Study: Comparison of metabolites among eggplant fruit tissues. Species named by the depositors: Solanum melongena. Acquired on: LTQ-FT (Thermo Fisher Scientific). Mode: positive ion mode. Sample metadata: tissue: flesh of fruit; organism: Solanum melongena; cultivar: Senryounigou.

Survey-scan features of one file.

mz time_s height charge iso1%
812.420 1304 1.2e3 - -
811.376 1304 1.1e3 - -
405.197 1304 9.0e2 - -
236.184 1306 2.1e3 - -
541.282 1306 1.7e3 - -
811.444 1306 1.2e3 - -
376.012 1306 5.1e2 - -
1133.747 1309 1.3e3 - -
376.019 1312 1.9e3 - -
308.001 1312 7.1e2 - -
379.045 1312 5.9e2 - -
1123.703 1314 1.8e3 - -
1101.785 1314 1.8e3 - -
1119.819 1314 1.6e3 - -
540.928 1314 6.9e2 - -
1123.551 1317 8.4e2 - -
1123.730 1317 7.5e2 - -
189.015 1317 7.4e2 - -
810.461 1320 2.0e3 - -
381.036 1320 2.0e3 - -
376.019 1320 1.8e3 - -
810.393 1320 1.6e3 - -
405.197 1320 1.1e3 - -
810.482 1320 8.3e2 - -
1139.700 1323 9.5e2 - -
611.288 1325 1.5e3 - -
391.284 1328 2.7e3 - -
266.232 1328 2.4e3 - -
551.854 1328 2.3e3 - -
442.768 1330 2.5e3 - -
885.659 1330 1.9e3 - -
377.041 1330 1.7e3 - -
610.259 1330 1.2e3 - -
610.271 1330 1.2e3 - -
609.229 1332 1.7e3 - -
1102.617 1332 1.6e3 - -
540.593 1332 9.3e2 - -
188.017 1332 9.0e2 - -
378.045 1333 1.4e3 - -
380.022 1333 1.1e3 - -
378.016 1335 2.1e3 - -
811.374 1335 1.4e3 - -
378.049 1338 9.5e2 - -
474.233 1340 2.1e3 - -
810.894 1340 1.3e3 - -
1102.789 1340 9.7e2 - -
376.044 1342 2.3e3 - -
378.016 1342 2.1e3 - -
266.232 1342 1.9e3 - -
810.850 1342 1.2e3 - -
1101.747 1345 2.0e3 1 63
405.197 1345 1.1e3 - -
1119.779 1347 1.6e3 - -
1118.553 1350 1.1e3 - -
559.354 1350 7.4e2 - -
1049.587 1352 2.0e3 - -
810.391 1352 2.0e3 - -
376.032 1355 2.4e3 - -
811.444 1355 1.5e3 - -
810.961 1357 2.8e3 - -
380.038 1357 2.3e3 - -
1101.535 1357 2.1e3 - -
810.873 1359 2.4e3 - -
304.640 1359 2.3e3 - -
380.024 1359 1.4e3 - -
469.354 1361 2.7e3 - -
376.019 1365 2.4e3 - -
559.342 1365 1.5e3 - -
1032.755 1367 2.9e3 - -
343.845 1367 2.5e3 - -
1118.772 1367 2.5e3 - -
1032.786 1367 2.2e3 - -
1031.897 1367 2.0e3 - -
1032.738 1367 1.8e3 - -
1031.172 1367 1.8e3 - -
343.830 1367 1.8e3 - -
1031.937 1367 1.6e3 - -
304.640 1367 1.3e3 - -
1067.007 1367 1.1e3 - -
515.811 1369 2.9e3 - -
1066.427 1369 2.8e3 1 50
1031.876 1369 2.5e3 2 202
1066.652 1369 2.5e3 - -
343.842 1369 2.3e3 - -
377.042 1369 2.2e3 - -
1066.531 1369 2.1e3 - -
1101.615 1369 2.0e3 1 58
1031.065 1369 2.0e3 - -
343.858 1369 1.9e3 - -
378.044 1369 1.8e3 - -
1032.887 1369 1.8e3 - -
1101.578 1369 1.7e3 1 74
1031.034 1369 1.2e3 - -
249.206 1371 2.0e3 - -
378.016 1373 2.4e3 - -
1102.536 1373 1.1e3 - -
609.230 1375 1.6e3 1 47
1119.638 1375 1.6e3 - -
378.016 1380 2.0e3 - -
378.045 1380 1.7e3 - -
810.851 1380 1.4e3 - -
1120.783 1380 1.1e3 - -
1118.855 1380 1.1e3 - -
810.830 1380 9.6e2 - -
391.288 1383 1.4e3 - -
376.019 1385 2.1e3 - -
810.893 1392 1.8e3 - -
377.031 1392 9.4e2 - -
379.045 1392 8.8e2 - -
625.251 1392 8.5e2 - -
266.232 1394 2.8e3 - -
954.181 1394 2.6e3 2 160
304.641 1394 1.8e3 - -
1125.688 1394 1.5e3 - -
1139.702 1394 1.3e3 - -
625.291 1394 1.1e3 - -
379.030 1394 9.3e2 - -
1118.774 1396 2.5e3 - -
610.247 1396 8.7e2 - -
1124.647 1400 1.4e3 - -
376.024 1403 2.2e3 - -
811.354 1403 7.1e2 - -
235.177 1405 2.1e3 - -
378.029 1405 1.8e3 - -
1120.755 1405 1.6e3 - -
810.985 1405 8.2e2 - -
1152.493 1408 1.6e3 - -
626.280 1408 8.3e2 - -
610.211 1408 7.3e2 - -
405.448 1411 8.7e2 - -
376.014 1411 7.9e2 - -
811.392 1411 6.1e2 - -
377.028 1411 5.1e2 - -
376.019 1413 2.3e3 - -
224.186 1413 1.5e3 - -
470.358 1413 9.7e2 - -
377.048 1413 6.1e2 - -
1494.786 1416 1.3e3 - -
1140.746 1416 7.8e2 - -
552.355 1419 1.3e3 - -
1140.616 1419 8.6e2 - -
1103.751 1419 8.0e2 - -
610.269 1419 7.1e2 - -
236.184 1421 2.1e3 - -
1139.555 1421 8.2e2 - -
811.463 1424 8.0e2 - -
117.589 1424 5.0e2 - -
1119.780 1427 1.4e3 - -
189.015 1427 7.5e2 - -
236.179 1427 4.7e2 - -
810.440 1429 2.5e3 2 78
911.419 1429 1.2e3 - -
198.185 1429 9.7e2 - -
235.169 1429 7.1e2 - -
626.279 1432 8.1e2 - -
559.343 1432 6.4e2 - -
378.055 1432 6.0e2 - -
1147.761 1434 1.4e3 - -
609.215 1434 6.3e2 - -
377.042 1437 1.6e3 - -
379.045 1437 8.4e2 - -
1102.581 1437 8.1e2 - -
625.249 1437 7.4e2 - -
379.038 1440 2.8e3 - -
405.197 1440 1.1e3 - -
1123.734 1440 9.5e2 - -
188.018 1440 7.7e2 - -
565.229 1442 2.2e3 - -
391.287 1442 1.5e3 - -
380.026 1442 9.5e2 - -
610.311 1442 8.7e2 - -
266.235 1442 8.7e2 - -
811.946 1442 6.4e2 - -
309.998 1445 9.7e2 - -
1104.669 1445 5.8e2 - -
1015.383 1450 1.2e3 - -
267.236 1450 8.6e2 - -
612.209 1450 8.3e2 - -
376.060 1450 4.2e2 - -
1013.368 1453 2.1e3 - -
611.263 1453 5.7e2 - -
378.016 1458 2.3e3 - -
1102.540 1458 1.2e3 - -
1124.707 1458 1.2e3 - -
1123.594 1458 7.5e2 - -
541.281 1461 1.6e3 - -
308.001 1461 7.5e2 - -
376.019 1463 2.3e3 - -
1118.854 1463 1.1e3 1 70
1147.759 1463 1.1e3 - -
1123.509 1463 7.3e2 - -
811.329 1463 7.0e2 - -
378.006 1463 6.3e2 - -
304.645 1463 5.9e2 - -
378.055 1463 5.5e2 - -
609.307 1466 3.0e3 - -
391.295 1466 5.5e2 - -
561.354 1469 2.9e3 - -
198.185 1469 1.3e3 - -
608.273 1469 1.2e3 2 94
378.050 1469 1.0e3 - -
810.483 1469 9.8e2 2 74
379.045 1469 4.5e2 - -
382.029 1471 1.0e3 - -
810.962 1474 1.8e3 - -
380.028 1474 9.0e2 - -
1120.778 1477 6.1e2 - -
1120.693 1479 8.9e2 - -
1123.552 1479 6.9e2 - -
625.249 1479 6.0e2 - -
1030.393 1482 1.5e3 - -
1140.704 1482 6.8e2 - -
188.017 1487 1.1e3 - -
1119.660 1487 1.0e3 - -
1119.600 1487 1.0e3 - -
1101.823 1487 9.6e2 - -
377.043 1487 8.6e2 - -
1124.735 1490 9.6e2 - -
1120.821 1490 7.4e2 - -
1123.703 1492 2.8e3 - -
1118.773 1492 2.6e3 - -
377.030 1492 8.0e2 - -
1124.599 1492 7.4e2 - -
378.046 1495 1.7e3 - -
1123.808 1495 9.7e2 - -
405.448 1495 8.5e2 - -
1015.381 1498 2.5e3 - -
236.186 1498 1.6e3 - -
1017.397 1498 1.5e3 - -
1102.619 1498 1.5e3 - -
811.465 1498 1.3e3 - -
610.246 1498 1.1e3 - -
379.031 1498 6.8e2 - -
376.011 1498 6.4e2 - -
609.217 1498 5.3e2 - -
189.015 1500 8.7e2 - -
266.233 1503 2.0e3 - -
1119.859 1503 9.4e2 - -
378.008 1503 7.1e2 - -
1119.902 1506 5.6e2 - -
810.484 1506 5.3e2 - -
611.288 1508 1.2e3 - -
811.330 1508 6.5e2 - -
811.354 1508 6.2e2 - -
540.927 1511 1.0e3 - -
405.203 1511 1.0e3 - -
1142.664 1511 9.8e2 - -
811.444 1514 1.4e3 - -
610.311 1514 9.9e2 - -
625.250 1514 7.4e2 - -
541.282 1516 2.0e3 - -
609.320 1516 8.1e2 - -
267.236 1516 6.6e2 - -
198.186 1516 5.0e2 - -
1140.702 1519 7.3e2 - -
249.208 1519 6.9e2 - -
380.010 1519 5.2e2 - -
1123.784 1522 1.1e3 - -
236.184 1527 1.7e3 - -
1015.422 1527 1.1e3 - -
1118.895 1527 5.3e2 - -
376.019 1530 2.2e3 - -
117.589 1530 5.4e2 - -
609.269 1532 2.2e3 - -
810.896 1532 1.7e3 - -
1118.857 1532 1.1e3 - -
1147.761 1535 1.4e3 - -
611.290 1535 9.9e2 - -
1123.510 1535 6.7e2 - -
810.984 1535 5.6e2 - -
377.041 1538 1.9e3 - -
1139.700 1538 9.8e2 - -
377.032 1538 8.9e2 - -
379.039 1540 2.8e3 - -
266.234 1540 1.4e3 - -
1124.774 1540 4.8e2 - -
714.568 1543 6.3e2 - -
1124.708 1546 1.7e3 1 38
573.354 1546 1.7e3 - -
1123.554 1546 8.0e2 - -
1120.656 1546 5.7e2 - -
391.275 1546 5.3e2 - -
1101.784 1548 2.2e3 - -
391.286 1552 1.9e3 - -
224.186 1552 1.2e3 - -
1120.786 1552 8.6e2 - -
376.009 1552 4.6e2 - -
778.429 1554 1.1e3 - -
1120.823 1554 6.6e2 - -
1120.697 1557 9.2e2 - -
610.270 1557 7.2e2 - -
266.228 1557 5.4e2 - -
540.927 1562 7.4e2 - -
304.642 1565 1.3e3 - -
1119.853 1565 7.0e2 - -
625.292 1565 6.8e2 - -
469.338 1565 6.5e2 - -
810.394 1568 1.9e3 - -
612.209 1568 9.8e2 - -
378.011 1568 7.9e2 - -
117.589 1568 6.9e2 - -
811.328 1568 6.3e2 - -
235.177 1570 2.6e3 - -
1119.696 1570 2.4e3 - -
811.375 1570 1.2e3 - -
522.367 1570 6.8e2 - -
1123.703 1573 2.5e3 - -
378.016 1573 2.2e3 - -
188.017 1573 1.3e3 - -
540.593 1573 6.1e2 - -
810.828 1575 1.2e3 - -
1123.773 1575 1.1e3 - -
1124.513 1575 7.3e2 - -
811.352 1575 6.2e2 - -
379.029 1578 5.6e2 - -
1121.733 1580 1.1e3 - -
405.203 1583 8.2e2 - -
379.044 1583 5.8e2 - -
266.234 1586 9.6e2 - -
609.319 1586 8.3e2 - -
812.422 1588 1.1e3 - -
1017.396 1591 1.6e3 - -
1123.511 1594 1.0e3 - -
198.185 1594 9.8e2 - -
380.016 1594 6.6e2 - -
1124.734 1594 6.1e2 - -
236.178 1594 5.1e2 - -
1118.639 1599 1.8e3 - -
469.339 1599 7.9e2 - -
376.010 1599 7.5e2 - -
377.033 1599 6.0e2 - -
1119.778 1601 2.1e3 1 46
810.851 1601 1.5e3 - -
610.299 1601 1.3e3 - -
304.648 1601 7.4e2 - -
811.881 1601 6.6e2 - -
391.292 1601 6.6e2 - -
680.346 1601 5.6e2 - -
609.242 1604 1.6e3 - -
611.288 1604 1.4e3 - -
608.273 1604 1.2e3 - -
1118.598 1604 1.1e3 1 94
1102.538 1604 1.0e3 - -
610.311 1604 9.9e2 - -
646.295 1606 1.6e3 - -
663.301 1609 2.5e3 1 59
645.291 1609 2.3e3 - -
378.016 1609 2.2e3 - -
610.259 1609 1.6e3 - -
1123.733 1609 1.3e3 - -
663.273 1609 1.0e3 - -
198.185 1609 1.0e3 - -
811.395 1609 8.8e2 - -
1103.750 1611 8.9e2 - -
117.589 1611 7.6e2 - -
376.019 1614 2.2e3 - -
496.348 1614 2.0e3 - -
794.460 1614 1.4e3 - -
559.338 1614 1.0e3 - -
377.044 1614 9.8e2 - -
1118.900 1614 6.4e2 - -
551.832 1614 4.7e2 - -
1101.746 1617 2.5e3 - -
188.018 1617 8.0e2 - -
610.247 1617 7.8e2 - -
1103.619 1617 7.4e2 - -
378.055 1617 5.6e2 - -
377.048 1617 5.3e2 - -
391.284 1619 2.4e3 - -
236.184 1619 2.3e3 - -
266.234 1619 1.4e3 - -
496.306 1619 1.3e3 - -
1134.750 1619 1.2e3 - -
405.197 1619 9.6e2 - -
1132.703 1619 7.6e2 - -
524.263 1622 1.4e3 - -
1119.818 1624 1.9e3 - -
381.036 1624 1.8e3 - -
380.047 1624 5.0e2 - -
378.009 1624 5.0e2 - -
1103.585 1624 4.9e2 - -
378.016 1627 2.0e3 - -
1119.777 1627 2.0e3 - -
266.227 1627 7.7e2 - -
780.442 1627 7.5e2 - -
1118.638 1629 2.0e3 - -
1104.709 1629 1.6e3 - -
117.589 1629 9.4e2 - -
559.341 1629 6.8e2 - -
236.180 1629 6.1e2 - -
376.044 1632 2.3e3 - -
1124.708 1632 1.6e3 - -
810.395 1632 1.6e3 - -
470.358 1632 1.2e3 - -
540.592 1632 1.0e3 - -
1123.554 1634 7.7e2 - -
469.362 1634 7.2e2 - -
609.216 1634 6.8e2 - -
610.212 1637 8.4e2 - -
1123.512 1637 7.4e2 - -
